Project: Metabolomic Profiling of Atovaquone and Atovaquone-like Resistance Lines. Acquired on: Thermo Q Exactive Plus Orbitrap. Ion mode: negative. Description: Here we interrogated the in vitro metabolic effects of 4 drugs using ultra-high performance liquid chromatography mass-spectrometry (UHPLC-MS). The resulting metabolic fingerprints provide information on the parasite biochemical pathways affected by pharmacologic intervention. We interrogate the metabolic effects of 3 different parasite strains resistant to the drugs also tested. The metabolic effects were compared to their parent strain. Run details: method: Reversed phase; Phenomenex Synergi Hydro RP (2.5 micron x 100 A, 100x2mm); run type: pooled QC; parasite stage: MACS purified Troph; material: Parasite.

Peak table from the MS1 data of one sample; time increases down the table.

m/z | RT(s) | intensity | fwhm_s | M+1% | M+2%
116.928 | 9 | 6.8e5 | 7 | - | -
96.970 | 24 | 3.9e5 | 15 | - | -
96.969 | 31 | 4.3e5 | 20 | - | -
187.010 | 45 | 4.4e5 | 4 | 6 | 15
359.015 | 45 | 3.9e5 | 4 | 12 | 13
229.056 | 45 | 3.7e5 | 4 | 8 | 13
379.004 | 45 | 3.2e5 | 3 | 26 | -
329.021 | 45 | 2.9e5 | 3 | 20 | 23
238.981 | 45 | 2.0e5 | 3 | 12 | 12
176.981 | 45 | 1.4e5 | 4 | 16 | 46
237.993 | 45 | 1.2e5 | 4 | - | -
282.157 | 45 | 1.1e5 | 4 | 16 | -
331.969 | 45 | 1.1e5 | 4 | - | -
258.940 | 45 | 9.8e4 | 4 | 18 | -
301.026 | 46 | 6.0e5 | 3 | 22 | 28
485.049 | 46 | 3.3e5 | 3 | 41 | 37
371.068 | 46 | 1.4e5 | 3 | 21 | 24
425.040 | 47 | 4.0e5 | 4 | 26 | 25
299.006 | 47 | 1.6e5 | 3 | - | -
318.995 | 47 | 1.3e5 | 6 | - | -
383.030 | 47 | 1.0e5 | 4 | 29 | 33
507.043 | 47 | 4.4e5 | 3 | 33 | 25
284.029 | 47 | 3.8e5 | 6 | 29 | 13
269.013 | 47 | 1.5e5 | 4 | 9 | 14
400.998 | 47 | 1.2e5 | 3 | - | -
311.060 | 47 | 1.0e5 | 4 | - | -
589.046 | 48 | 2.3e5 | 3 | 34 | 19
671.049 | 48 | 1.0e5 | 3 | 46 | -
529.037 | 48 | 6.3e5 | 6 | 21 | 11
611.041 | 49 | 3.0e5 | 6 | 28 | 13
693.044 | 49 | 1.7e5 | 5 | 32 | 13
775.047 | 49 | 1.1e5 | 6 | 36 | 16
141.000 | 50 | 1.5e5 | 2 | - | -
627.015 | 50 | 1.5e5 | 17 | - | -
709.018 | 50 | 1.2e5 | 15 | 32 | 23
140.999 | 52 | 1.7e5 | 4 | - | -
158.989 | 53 | 3.4e5 | 6 | - | -
173.104 | 54 | 1.6e5 | 9 | - | -
140.999 | 57 | 1.4e5 | 2 | - | -
141.031 | 57 | 9.7e4 | 8 | - | -
464.010 | 58 | 1.2e5 | 16 | - | -
381.005 | 58 | 5.8e5 | 16 | 15 | 23
116.928 | 58 | 3.6e5 | 3 | - | -
141.000 | 58 | 2.1e5 | 6 | - | -
465.006 | 58 | 1.4e5 | 16 | - | -
560.985 | 58 | 1.1e5 | 13 | - | -
366.034 | 58 | 1.0e5 | 5 | - | -
203.023 | 60 | 2.1e5 | 10 | - | -
463.009 | 60 | 6.6e5 | 17 | - | -
299.002 | 60 | 3.2e5 | 17 | - | -
145.098 | 61 | 6.6e5 | 16 | - | -
545.011 | 61 | 2.3e5 | 16 | - | -
141.046 | 61 | 9.7e4 | 5 | - | -
396.979 | 61 | 1.1e5 | 13 | - | -
121.030 | 62 | 2.1e5 | 5 | - | -
478.982 | 62 | 1.8e5 | 15 | - | -
141.037 | 64 | 1.1e5 | 11 | - | -
141.004 | 64 | 3.0e5 | 6 | - | -
140.779 | 64 | 1.7e5 | 2 | - | -
140.982 | 64 | 1.2e5 | 5 | - | -
349.028 | 65 | 1.8e5 | 12 | - | -
140.986 | 65 | 1.6e5 | 6 | - | -
555.113 | 65 | 1.5e5 | 7 | - | -
141.046 | 65 | 1.4e5 | 3 | - | -
571.087 | 65 | 1.2e5 | 10 | - | -
170.051 | 65 | 1.0e5 | 13 | - | -
797.042 | 65 | 6.9e5 | 16 | 25 | -
584.977 | 65 | 4.0e5 | 9 | 23 | -
501.980 | 65 | 4.0e5 | 9 | - | -
489.084 | 65 | 1.5e5 | 9 | - | -
787.988 | 65 | 1.4e5 | 8 | 61 | -
127.996 | 65 | 1.3e5 | 9 | - | -
488.004 | 65 | 9.6e4 | 7 | - | -
391.107 | 66 | 3.2e5 | 12 | 13 | -
309.104 | 66 | 3.0e5 | 13 | - | -
185.022 | 66 | 2.3e5 | 6 | - | -
780.001 | 66 | 2.1e5 | 8 | 38 | -
772.014 | 66 | 2.0e5 | 9 | 35 | -
243.075 | 66 | 1.3e5 | 6 | - | -
579.063 | 66 | 9.9e4 | 11 | 27 | -
634.994 | 66 | 9.9e4 | 10 | - | -
434.948 | 66 | 3.4e5 | 9 | 15 | 18
473.110 | 66 | 2.0e5 | 9 | 19 | -
455.013 | 66 | 1.7e5 | 7 | - | -
213.085 | 66 | 1.6e5 | 7 | - | -
497.060 | 66 | 1.3e5 | 9 | - | -
598.954 | 67 | 7.4e5 | 9 | 16 | 26
762.960 | 67 | 7.2e5 | 9 | 22 | 18
516.950 | 67 | 5.8e5 | 7 | 15 | 19
251.051 | 67 | 5.1e5 | 13 | 8 | -
502.974 | 67 | 4.2e5 | 8 | 13 | -
333.054 | 67 | 4.0e5 | 10 | 17 | -
291.007 | 67 | 3.8e5 | 13 | 10 | -
88.048 | 67 | 3.0e5 | 59 | - | -
254.968 | 67 | 2.8e5 | 9 | - | -
415.057 | 67 | 2.7e5 | 11 | - | -
209.004 | 67 | 2.6e5 | 12 | - | -
373.010 | 67 | 2.6e5 | 13 | 18 | -
140.779 | 67 | 1.9e5 | 6 | - | -
738.999 | 67 | 1.9e5 | 5 | 53 | -
